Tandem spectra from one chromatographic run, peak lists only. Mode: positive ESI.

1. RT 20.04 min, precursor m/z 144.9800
<pre>
62.929; 15.4
103.956; 10.5
121.966; 100.0
144.982; 4.1
</pre>

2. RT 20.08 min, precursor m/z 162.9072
<pre>
50.898; 11.2
85.118; 11.2
90.977; 100.0
105.034; 20.0
121.017; 71.1
122.072; 60.8
122.085; 13.4
139.027; 82.0
</pre>

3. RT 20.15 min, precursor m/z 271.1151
<pre>
124.087; 2.6
135.003; 13.0
151.928; 2.8
225.110; 2.5
271.115; 100.0
</pre>

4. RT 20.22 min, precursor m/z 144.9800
<pre>
62.929; 15.0
103.956; 10.7
121.966; 100.0
144.982; 4.4
</pre>

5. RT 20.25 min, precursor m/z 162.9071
<pre>
58.909; 11.4
82.095; 15.1
90.977; 100.0
105.034; 19.6
116.052; 13.7
118.066; 15.5
121.017; 75.6
121.077; 20.9
122.072; 61.6
123.080; 21.7
135.092; 21.4
139.028; 81.1
</pre>

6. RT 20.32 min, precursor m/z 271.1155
<pre>
64.978; 2.3
94.879; 2.1
135.003; 16.5
165.820; 2.4
189.114; 2.4
210.975; 2.2
225.112; 2.3
230.141; 4.7
271.115; 100.0
</pre>

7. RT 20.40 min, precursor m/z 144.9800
<pre>
62.930; 16.4
103.956; 10.5
121.966; 100.0
</pre>

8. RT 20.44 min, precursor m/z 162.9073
<pre>
69.974; 11.1
90.977; 100.0
121.016; 63.2
122.071; 50.4
139.027; 57.3
140.083; 14.4
</pre>

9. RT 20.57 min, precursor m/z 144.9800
<pre>
62.930; 17.1
103.956; 10.5
121.966; 100.0
144.982; 4.2
</pre>

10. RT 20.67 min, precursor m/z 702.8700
<pre>
51.049; 5.6
51.964; 5.5
81.939; 6.6
87.904; 6.5
88.069; 6.6
89.060; 6.7
90.977; 72.9
135.059; 6.5
158.965; 100.0
226.951; 91.5
268.196; 8.7
284.035; 7.5
527.132; 10.2
</pre>

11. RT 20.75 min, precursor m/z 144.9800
<pre>
62.929; 17.5
103.956; 10.2
121.966; 100.0
144.982; 4.3
</pre>

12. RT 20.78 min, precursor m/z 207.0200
<pre>
80.948; 21.6
83.061; 9.8
115.964; 100.0
124.087; 10.7
133.975; 25.6
148.087; 19.1
149.071; 4.1
165.114; 47.5
165.991; 11.8
166.098; 12.5
184.002; 12.9
190.098; 12.9
</pre>

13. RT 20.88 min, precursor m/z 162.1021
<pre>
60.041; 1.8
90.977; 15.0
121.017; 15.3
121.076; 2.8
122.084; 2.5
139.027; 14.3
162.103; 100.0
</pre>

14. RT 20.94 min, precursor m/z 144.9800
<pre>
62.929; 17.1
103.956; 10.8
121.966; 100.0
144.982; 4.3
</pre>

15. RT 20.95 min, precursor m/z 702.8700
<pre>
50.060; 4.2
90.977; 54.8
158.964; 64.5
226.952; 100.0
299.058; 5.1
362.927; 6.1
423.862; 5.5
643.834; 6.0
648.241; 4.9
</pre>

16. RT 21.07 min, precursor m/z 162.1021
<pre>
86.070; 2.4
90.977; 17.0
113.925; 2.6
121.016; 17.0
139.027; 18.6
162.103; 100.0
</pre>

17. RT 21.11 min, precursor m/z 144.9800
<pre>
62.930; 16.4
103.956; 11.0
121.966; 100.0
</pre>

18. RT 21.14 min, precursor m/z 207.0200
<pre>
58.066; 4.1
73.065; 5.4
80.948; 15.1
83.061; 4.8
107.060; 4.3
115.964; 100.0
124.087; 12.4
133.975; 29.9
148.087; 15.7
165.114; 52.8
165.991; 4.3
166.098; 18.8
184.002; 14.7
190.097; 12.2
</pre>

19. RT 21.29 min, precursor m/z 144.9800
<pre>
62.929; 15.6
103.956; 11.2
121.966; 100.0
</pre>

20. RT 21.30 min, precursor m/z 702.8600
<pre>
90.977; 48.1
158.964; 58.3
190.835; 4.0
226.952; 100.0
270.866; 4.6
351.083; 4.6
362.926; 6.5
451.730; 4.1
</pre>

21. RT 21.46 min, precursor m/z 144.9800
<pre>
62.930; 16.6
103.956; 11.2
121.966; 100.0
144.982; 4.2
</pre>

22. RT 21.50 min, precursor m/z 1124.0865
<pre>
460.957; 4.6
554.409; 5.3
559.517; 100.0
560.522; 26.5
587.549; 79.5
588.550; 9.5
924.320; 5.1
1087.065; 5.2
</pre>

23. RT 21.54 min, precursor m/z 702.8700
<pre>
90.977; 52.1
158.964; 45.3
226.952; 100.0
362.927; 12.4
532.262; 4.2
</pre>

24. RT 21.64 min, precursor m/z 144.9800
<pre>
62.929; 16.6
103.956; 11.1
121.966; 100.0
144.982; 4.1
</pre>

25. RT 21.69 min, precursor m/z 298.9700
<pre>
90.977; 36.9
162.998; 100.0
184.889; 6.3
</pre>

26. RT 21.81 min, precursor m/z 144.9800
<pre>
62.929; 15.5
103.956; 10.8
121.966; 100.0
144.982; 4.2
</pre>

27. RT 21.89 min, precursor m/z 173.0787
<pre>
130.061; 22.9
131.081; 26.1
142.955; 3.4
173.078; 100.0
</pre>

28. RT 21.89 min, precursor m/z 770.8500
<pre>
66.981; 4.7
90.977; 54.8
150.918; 6.0
158.964; 52.8
226.952; 100.0
363.989; 6.6
448.092; 6.1
466.536; 6.3
</pre>

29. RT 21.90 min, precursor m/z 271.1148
<pre>
135.003; 31.1
162.998; 4.1
271.115; 100.0
</pre>

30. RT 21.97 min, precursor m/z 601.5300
<pre>
53.026; 4.8
115.038; 7.6
123.145; 7.9
222.250; 6.3
284.789; 7.1
589.105; 7.4
601.527; 100.0
</pre>

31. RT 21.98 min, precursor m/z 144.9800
<pre>
62.930; 17.0
103.956; 11.3
121.966; 100.0
144.982; 4.1
</pre>

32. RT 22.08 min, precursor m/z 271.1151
<pre>
135.004; 34.1
143.952; 3.7
162.998; 14.8
225.110; 4.8
230.141; 4.7
253.169; 4.1
271.115; 100.0
</pre>

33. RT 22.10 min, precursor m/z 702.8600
<pre>
90.977; 53.1
158.964; 60.8
226.952; 100.0
294.936; 5.3
362.927; 17.4
474.348; 4.1
</pre>

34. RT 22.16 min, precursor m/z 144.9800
<pre>
62.930; 16.2
103.956; 11.1
121.966; 100.0
</pre>

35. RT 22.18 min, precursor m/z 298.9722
<pre>
90.977; 31.6
162.998; 100.0
184.889; 10.2
</pre>

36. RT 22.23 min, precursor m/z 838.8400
<pre>
69.996; 5.1
90.977; 40.9
100.925; 5.8
158.964; 42.5
220.212; 5.7
226.952; 100.0
362.927; 11.5
402.441; 6.1
564.449; 7.0
723.137; 7.5
</pre>

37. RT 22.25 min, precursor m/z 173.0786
<pre>
59.061; 3.6
72.045; 2.8
130.061; 16.6
131.081; 17.3
173.079; 100.0
</pre>

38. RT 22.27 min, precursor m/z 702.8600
<pre>
90.977; 45.2
158.964; 47.8
226.952; 100.0
294.939; 4.0
362.927; 9.8
</pre>

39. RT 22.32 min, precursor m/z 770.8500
<pre>
68.049; 4.0
90.977; 46.4
158.964; 50.6
226.952; 100.0
362.928; 24.8
473.281; 4.2
</pre>

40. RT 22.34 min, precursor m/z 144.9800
<pre>
62.929; 15.5
103.956; 11.1
121.966; 100.0
144.982; 4.0
</pre>

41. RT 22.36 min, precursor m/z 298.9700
<pre>
90.977; 38.7
162.998; 100.0
230.986; 5.4
</pre>

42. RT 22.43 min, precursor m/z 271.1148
<pre>
64.024; 3.1
97.032; 3.7
135.003; 25.4
148.087; 4.2
162.998; 4.8
164.904; 3.6
230.143; 4.6
271.115; 100.0
</pre>

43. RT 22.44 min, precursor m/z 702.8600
<pre>
90.977; 48.9
158.964; 55.5
226.952; 100.0
362.927; 20.3
</pre>

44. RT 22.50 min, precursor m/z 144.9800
<pre>
62.929; 15.6
103.956; 11.5
121.966; 100.0
</pre>

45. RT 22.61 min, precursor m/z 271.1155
<pre>
135.003; 34.5
148.088; 5.3
230.140; 6.8
247.114; 3.7
271.115; 100.0
</pre>

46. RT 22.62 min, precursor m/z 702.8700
<pre>
90.977; 64.5
158.964; 66.4
226.952; 100.0
362.928; 10.0
</pre>

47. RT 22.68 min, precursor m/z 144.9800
<pre>
62.930; 16.8
103.956; 11.2
121.966; 100.0
</pre>

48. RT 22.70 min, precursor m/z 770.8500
<pre>
90.977; 51.3
158.964; 66.3
226.952; 100.0
336.904; 4.4
362.926; 16.3
</pre>

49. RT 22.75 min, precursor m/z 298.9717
<pre>
90.977; 30.2
162.998; 100.0
230.985; 4.2
</pre>

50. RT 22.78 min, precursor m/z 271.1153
<pre>
64.978; 3.1
87.880; 2.5
90.977; 3.5
104.942; 3.2
135.003; 29.9
151.882; 3.1
162.998; 5.6
271.115; 100.0
</pre>

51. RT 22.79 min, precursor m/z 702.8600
<pre>
90.977; 53.8
158.964; 55.0
226.952; 100.0
362.926; 11.8
</pre>

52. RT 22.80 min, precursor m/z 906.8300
<pre>
74.919; 5.8
90.977; 48.8
127.967; 6.8
152.051; 7.4
158.047; 6.0
158.964; 54.3
162.104; 6.7
226.952; 100.0
226.972; 9.4
379.775; 8.0
430.915; 8.5
641.648; 7.8
</pre>

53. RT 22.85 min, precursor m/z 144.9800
<pre>
62.930; 15.3
103.956; 11.6
121.966; 100.0
144.982; 4.0
</pre>

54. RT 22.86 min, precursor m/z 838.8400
<pre>
90.977; 22.8
158.964; 38.9
226.952; 100.0
362.925; 12.4
430.914; 4.6
507.527; 4.7
627.685; 4.1
</pre>

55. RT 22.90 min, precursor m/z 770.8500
<pre>
90.977; 41.2
158.964; 56.4
226.952; 100.0
362.925; 19.0
430.913; 4.8
</pre>

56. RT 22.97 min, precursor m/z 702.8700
<pre>
90.977; 51.1
158.964; 65.8
226.952; 100.0
362.927; 11.0
</pre>

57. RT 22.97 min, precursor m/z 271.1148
<pre>
124.087; 3.3
135.003; 32.2
137.837; 3.0
137.877; 3.0
145.962; 3.7
162.997; 3.7
213.116; 3.5
230.139; 4.3
257.917; 3.6
271.116; 100.0
</pre>

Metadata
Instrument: Q-Exactive plus
This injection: dose: concentration level 3; method: MS1 resolution 17K, TOP4; run type: standard; material: NIH standard mixture
Title: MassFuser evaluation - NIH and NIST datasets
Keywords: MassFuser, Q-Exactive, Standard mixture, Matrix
